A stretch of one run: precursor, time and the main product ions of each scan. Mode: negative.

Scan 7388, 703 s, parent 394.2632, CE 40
|peak_mz|int|
|---|---|
|59.0126|31|
|61.9871|100|
|70.9489|11|
|261.8784|12|
|301.7841|27|
|301.8203|13|
|312.1736|23|
|336.3859|13|

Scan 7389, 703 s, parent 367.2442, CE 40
|peak_mz|int|
|---|---|
|57.8965|91|
|96.0408|75|
|301.8032|100|

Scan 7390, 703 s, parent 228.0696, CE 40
|peak_mz|int|
|---|---|
|57.0332|10|
|61.9873|11|
|73.9508|10|
|92.0492|19|
|102.0772|9|
|108.0211|8|
|141.0004|27|
|156.0117|73|
|228.0694|100|

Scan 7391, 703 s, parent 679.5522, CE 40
|peak_mz|int|
|---|---|
|59.0125|100|
|92.1265|24|
|96.9609|22|
|207.1102|22|
|262.8300|25|
|301.8102|24|

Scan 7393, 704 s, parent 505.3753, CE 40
|peak_mz|int|
|---|---|
|59.0126|100|
|77.0502|4|
|114.9710|4|
|183.7977|4|
|272.7095|4|
|301.7930|11|
|445.3581|8|

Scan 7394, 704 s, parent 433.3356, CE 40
|peak_mz|int|
|---|---|
|59.0125|100|
|61.9871|12|
|126.0699|11|
|138.8631|11|
|301.7812|17|
|349.6731|13|
|351.2527|13|

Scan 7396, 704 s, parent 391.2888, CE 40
|peak_mz|int|
|---|---|
|59.0125|100|
|301.7973|2|
|331.2675|2|

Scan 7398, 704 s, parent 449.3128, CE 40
|peak_mz|int|
|---|---|
|220.0897|40|
|260.1682|49|
|301.7852|100|
|395.0320|46|
|438.9434|42|

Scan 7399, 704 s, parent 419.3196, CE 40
|peak_mz|int|
|---|---|
|59.0127|100|
|61.9872|27|
|116.0384|28|
|145.9131|23|
|301.7745|32|
|301.8083|29|

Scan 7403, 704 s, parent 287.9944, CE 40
|peak_mz|int|
|---|---|
|59.0126|100|
|68.0237|4|
|79.0929|3|
|81.9254|3|
|121.9574|4|
|227.9730|9|

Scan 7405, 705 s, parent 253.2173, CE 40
|peak_mz|int|
|---|---|
|86.0209|1|
|253.2171|100|

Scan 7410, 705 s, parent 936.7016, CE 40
|peak_mz|int|
|---|---|
|112.1252|27|
|295.7876|24|
|301.7749|100|
|301.8187|49|
|492.3941|29|

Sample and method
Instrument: Thermo Q Exactive HF hybrid Orbitrap
Study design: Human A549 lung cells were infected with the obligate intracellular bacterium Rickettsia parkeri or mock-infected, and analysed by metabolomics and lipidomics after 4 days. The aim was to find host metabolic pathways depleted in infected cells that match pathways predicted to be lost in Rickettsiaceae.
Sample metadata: run type: blank
Data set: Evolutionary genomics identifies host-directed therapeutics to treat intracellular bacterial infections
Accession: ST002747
